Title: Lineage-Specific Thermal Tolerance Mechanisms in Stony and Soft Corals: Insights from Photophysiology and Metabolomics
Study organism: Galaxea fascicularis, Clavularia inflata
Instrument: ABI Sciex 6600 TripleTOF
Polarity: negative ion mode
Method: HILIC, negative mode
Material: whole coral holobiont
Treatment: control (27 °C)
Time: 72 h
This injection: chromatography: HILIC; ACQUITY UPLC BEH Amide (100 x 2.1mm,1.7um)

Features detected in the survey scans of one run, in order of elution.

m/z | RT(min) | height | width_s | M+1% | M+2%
300.071 | 0.56 | 4.1e4 | 8 | - | -
79.957 | 0.56 | 4.0e4 | 5 | - | -
98.956 | 0.56 | 3.9e4 | 5 | - | -
645.191 | 0.56 | 3.5e4 | 3 | - | -
516.128 | 0.57 | 4.4e4 | 3 | - | -
463.147 | 0.57 | 4.3e4 | 3 | - | -
192.065 | 0.57 | 3.5e4 | 3 | - | -
179.040 | 0.58 | 3.6e4 | 3 | - | -
258.096 | 0.58 | 2.5e4 | 5 | - | -
188.081 | 0.60 | 4.5e4 | 4 | - | -
193.097 | 0.60 | 4.2e4 | 4 | - | -
298.091 | 0.60 | 3.8e4 | 11 | - | -
220.108 | 0.60 | 3.7e4 | 4 | - | -
289.082 | 0.60 | 3.2e4 | 5 | - | -
362.098 | 0.60 | 2.9e4 | 4 | - | -
421.132 | 0.60 | 2.5e4 | 3 | - | -
663.244 | 0.61 | 4.1e4 | 4 | - | -
464.162 | 0.61 | 4.0e4 | 5 | - | -
407.116 | 0.62 | 4.1e4 | 4 | - | -
522.167 | 0.62 | 3.9e4 | 3 | - | -
523.165 | 0.62 | 3.9e4 | 4 | - | -
397.123 | 0.62 | 3.8e4 | 3 | - | -
322.103 | 0.62 | 3.7e4 | 4 | - | -
299.087 | 0.63 | 4.3e4 | 3 | - | -
272.075 | 0.63 | 3.2e4 | 4 | - | -
208.060 | 0.63 | 2.7e4 | 4 | - | -
291.133 | 0.64 | 3.1e4 | 3 | - | -
252.050 | 0.65 | 2.2e4 | 5 | - | -
840.572 | 0.66 | 4.1e4 | 4 | - | -
864.570 | 0.66 | 3.8e4 | 3 | 50 | -
868.599 | 0.66 | 3.6e4 | 4 | 51 | 61
850.590 | 0.66 | 2.9e4 | 3 | 65 | -
866.580 | 0.66 | 2.9e4 | 3 | 50 | -
1017.574 | 0.66 | 2.8e4 | 3 | 53 | -
671.511 | 0.66 | 1.8e4 | 3 | - | -
552.213 | 0.66 | 1.5e4 | 5 | - | -
551.339 | 0.66 | 1.4e4 | 4 | - | -
230.093 | 0.66 | 1.4e4 | 5 | - | -
579.226 | 0.66 | 1.3e4 | 3 | - | -
485.272 | 0.66 | 1.3e4 | 5 | - | -
97.029 | 0.66 | 1.2e4 | 9 | - | -
993.650 | 0.66 | 1.2e4 | 3 | - | -
563.195 | 0.66 | 7.2e3 | 3 | - | -
832.578 | 0.68 | 4.1e4 | 3 | 54 | 39
565.210 | 0.68 | 3.9e4 | 5 | 32 | -
857.605 | 0.68 | 3.1e4 | 4 | - | -
280.262 | 0.68 | 2.7e4 | 4 | - | -
931.538 | 0.68 | 2.6e4 | 5 | 59 | -
800.570 | 0.68 | 2.4e4 | 3 | - | -
798.559 | 0.68 | 2.3e4 | 3 | - | -
861.592 | 0.68 | 2.2e4 | 5 | 61 | -
513.301 | 0.68 | 2.1e4 | 4 | - | -
838.559 | 0.68 | 2.0e4 | 3 | - | -
796.625 | 0.68 | 1.9e4 | 5 | 48 | -
778.569 | 0.68 | 1.8e4 | 5 | 37 | -
794.590 | 0.68 | 1.7e4 | 4 | - | -
736.526 | 0.68 | 1.6e4 | 5 | 40 | -
780.582 | 0.68 | 1.6e4 | 5 | 40 | -
681.484 | 0.68 | 1.6e4 | 3 | - | -
766.563 | 0.68 | 1.5e4 | 3 | - | -
879.614 | 0.68 | 1.4e4 | 5 | 86 | -
191.045 | 0.68 | 1.3e4 | 7 | - | -
357.153 | 0.68 | 1.3e4 | 4 | - | -
810.571 | 0.68 | 1.2e4 | 4 | - | -
793.578 | 0.68 | 1.2e4 | 5 | - | -
955.538 | 0.68 | 1.1e4 | 4 | - | -
991.557 | 0.68 | 1.1e4 | 5 | - | -
110.024 | 0.68 | 1.0e4 | 6 | - | -
776.556 | 0.68 | 9.8e3 | 3 | - | -
488.178 | 0.68 | 8.9e3 | 4 | - | -
166.094 | 0.68 | 8.7e3 | 9 | - | -
744.481 | 0.68 | 8.4e3 | 3 | - | -
809.580 | 0.68 | 8.2e3 | 3 | - | -
514.176 | 0.68 | 7.3e3 | 3 | - | -
550.201 | 0.68 | 6.4e3 | 3 | - | -
115.039 | 0.68 | 6.1e3 | 9 | - | -
209.021 | 0.68 | 5.6e3 | 3 | - | -
127.058 | 0.68 | 4.5e3 | 3 | - | -
810.639 | 0.69 | 3.4e4 | 5 | 53 | -
802.552 | 0.69 | 3.3e4 | 5 | 49 | 64
814.554 | 0.69 | 3.3e4 | 5 | - | -
782.609 | 0.69 | 2.9e4 | 5 | 49 | -
844.596 | 0.69 | 2.5e4 | 5 | 60 | 66
253.087 | 0.69 | 2.5e4 | 6 | - | -
816.565 | 0.69 | 2.4e4 | 5 | - | -
726.544 | 0.69 | 2.4e4 | 5 | 45 | -
182.039 | 0.69 | 1.9e4 | 3 | - | -
818.578 | 0.69 | 1.8e4 | 5 | 50 | -
712.531 | 0.69 | 1.7e4 | 4 | 39 | -
374.104 | 0.69 | 1.5e4 | 10 | - | -
491.319 | 0.69 | 1.4e4 | 5 | - | -
808.623 | 0.69 | 1.4e4 | 4 | - | -
233.059 | 0.69 | 1.1e4 | 7 | - | -
425.121 | 0.69 | 8.8e3 | 6 | - | -
122.996 | 0.69 | 8.4e3 | 3 | - | -
291.061 | 0.69 | 8.1e3 | 5 | - | -
192.065 | 0.69 | 7.5e3 | 3 | - | -
424.132 | 0.69 | 7.2e3 | 3 | - | -
617.204 | 0.69 | 7.0e3 | 5 | - | -
192.029 | 0.69 | 6.7e3 | 7 | - | -
189.066 | 0.69 | 6.0e3 | 5 | - | -
807.568 | 0.69 | 6.0e3 | 3 | - | -
114.019 | 0.70 | 3.6e4 | 11 | - | -
165.068 | 0.70 | 2.8e4 | 4 | - | -
398.118 | 0.70 | 2.2e4 | 5 | - | -
307.056 | 0.70 | 1.2e4 | 3 | - | -
574.283 | 0.70 | 1.0e4 | 4 | - | -
241.046 | 0.70 | 1.0e4 | 3 | - | -
221.054 | 0.70 | 8.9e3 | 10 | - | -
281.073 | 0.70 | 8.5e3 | 7 | - | -
197.059 | 0.70 | 8.0e3 | 8 | - | -
383.107 | 0.70 | 6.7e3 | 6 | - | -
499.152 | 0.70 | 6.3e3 | 8 | - | -
439.147 | 0.70 | 5.8e3 | 5 | - | -
71.013 | 0.70 | 5.8e3 | 3 | - | -
504.159 | 0.70 | 5.5e3 | 9 | - | -
98.024 | 0.70 | 5.2e3 | 6 | - | -
216.086 | 0.70 | 4.7e3 | 5 | - | -
228.034 | 0.71 | 2.6e4 | 3 | - | -
547.261 | 0.71 | 2.6e4 | 7 | 27 | 28
328.060 | 0.71 | 2.6e4 | 3 | - | -
137.024 | 0.71 | 1.9e4 | 4 | - | -
76.970 | 0.71 | 1.7e4 | 5 | - | -
183.040 | 0.71 | 1.2e4 | 6 | - | -
363.135 | 0.71 | 1.1e4 | 3 | - | -
545.249 | 0.71 | 1.1e4 | 6 | - | -
281.077 | 0.71 | 1.1e4 | 6 | - | -
587.188 | 0.71 | 1.1e4 | 6 | - | -
236.072 | 0.71 | 1.1e4 | 5 | - | -
630.437 | 0.71 | 9.9e3 | 5 | - | -
572.268 | 0.71 | 8.2e3 | 3 | - | -
224.053 | 0.71 | 8.1e3 | 3 | - | -
421.133 | 0.71 | 7.7e3 | 5 | - | -
240.052 | 0.71 | 7.6e3 | 8 | - | -
165.036 | 0.71 | 7.0e3 | 5 | - | -
96.960 | 0.71 | 6.9e3 | 8 | - | -
403.114 | 0.71 | 6.6e3 | 9 | - | -
601.194 | 0.71 | 6.5e3 | 3 | - | -
474.134 | 0.71 | 6.4e3 | 8 | - | -
951.544 | 0.71 | 6.0e3 | 3 | - | -
449.130 | 0.71 | 5.9e3 | 7 | - | -
463.291 | 0.71 | 4.6e3 | 5 | - | -
850.559 | 0.72 | 3.9e4 | 3 | - | -
280.055 | 0.72 | 3.0e4 | 5 | - | -
297.136 | 0.72 | 2.3e4 | 5 | - | -
547.255 | 0.72 | 2.0e4 | 7 | 35 | -
135.944 | 0.72 | 2.0e4 | 9 | - | -
251.055 | 0.72 | 1.7e4 | 3 | - | -
258.096 | 0.72 | 1.7e4 | 3 | - | -
558.216 | 0.72 | 1.4e4 | 3 | - | -
169.013 | 0.72 | 1.0e4 | 7 | - | -
248.019 | 0.72 | 9.8e3 | 5 | - | -
525.272 | 0.72 | 9.5e3 | 8 | - | -
331.086 | 0.72 | 8.0e3 | 7 | - | -
463.356 | 0.72 | 8.0e3 | 5 | - | -
375.116 | 0.72 | 7.9e3 | 7 | - | -
370.106 | 0.72 | 7.1e3 | 9 | - | -
258.060 | 0.72 | 6.9e3 | 6 | - | -
372.094 | 0.72 | 6.5e3 | 6 | - | -
187.024 | 0.72 | 6.4e3 | 11 | - | -
206.044 | 0.72 | 6.3e3 | 5 | - | -
217.060 | 0.72 | 6.0e3 | 8 | - | -
109.941 | 0.72 | 5.2e3 | 7 | - | -
142.026 | 0.73 | 3.4e4 | 3 | - | -
440.127 | 0.73 | 3.2e4 | 3 | - | -
141.019 | 0.73 | 2.4e4 | 4 | - | -
206.015 | 0.73 | 2.1e4 | 5 | - | -
460.279 | 0.73 | 1.8e4 | 4 | - | -
836.544 | 0.73 | 1.7e4 | 3 | - | -
483.133 | 0.73 | 1.6e4 | 5 | - | -
467.386 | 0.73 | 1.4e4 | 5 | - | -
668.221 | 0.73 | 1.4e4 | 3 | - | -
292.128 | 0.73 | 1.3e4 | 3 | - | -
168.030 | 0.73 | 1.3e4 | 4 | - | -
456.120 | 0.73 | 1.2e4 | 3 | - | -
556.174 | 0.73 | 1.0e4 | 7 | - | -
108.021 | 0.73 | 8.5e3 | 5 | - | -
428.127 | 0.73 | 8.3e3 | 5 | - | -
140.035 | 0.73 | 8.2e3 | 8 | - | -
371.090 | 0.73 | 8.2e3 | 11 | - | -
439.355 | 0.73 | 8.2e3 | 3 | - | -
435.323 | 0.73 | 7.8e3 | 3 | - | -
197.031 | 0.73 | 6.4e3 | 3 | - | -
655.220 | 0.73 | 5.5e3 | 3 | - | -
391.116 | 0.73 | 5.2e3 | 7 | - | -
316.065 | 0.73 | 5.1e3 | 5 | - | -
214.035 | 0.73 | 5.0e3 | 3 | - | -
433.169 | 0.74 | 4.3e4 | 3 | - | -
403.159 | 0.74 | 4.0e4 | 3 | 22 | -
193.061 | 0.74 | 3.9e4 | 3 | - | -
139.040 | 0.74 | 3.5e4 | 3 | - | -
147.019 | 0.74 | 3.0e4 | 3 | - | -
295.125 | 0.74 | 2.9e4 | 3 | - | -
467.139 | 0.74 | 2.6e4 | 3 | - | -
179.037 | 0.74 | 2.1e4 | 5 | - | -
236.022 | 0.74 | 2.0e4 | 5 | - | -
196.024 | 0.74 | 2.0e4 | 5 | - | -
432.249 | 0.74 | 1.8e4 | 3 | - | -
644.453 | 0.74 | 1.8e4 | 2 | - | -
140.070 | 0.74 | 1.7e4 | 3 | - | -
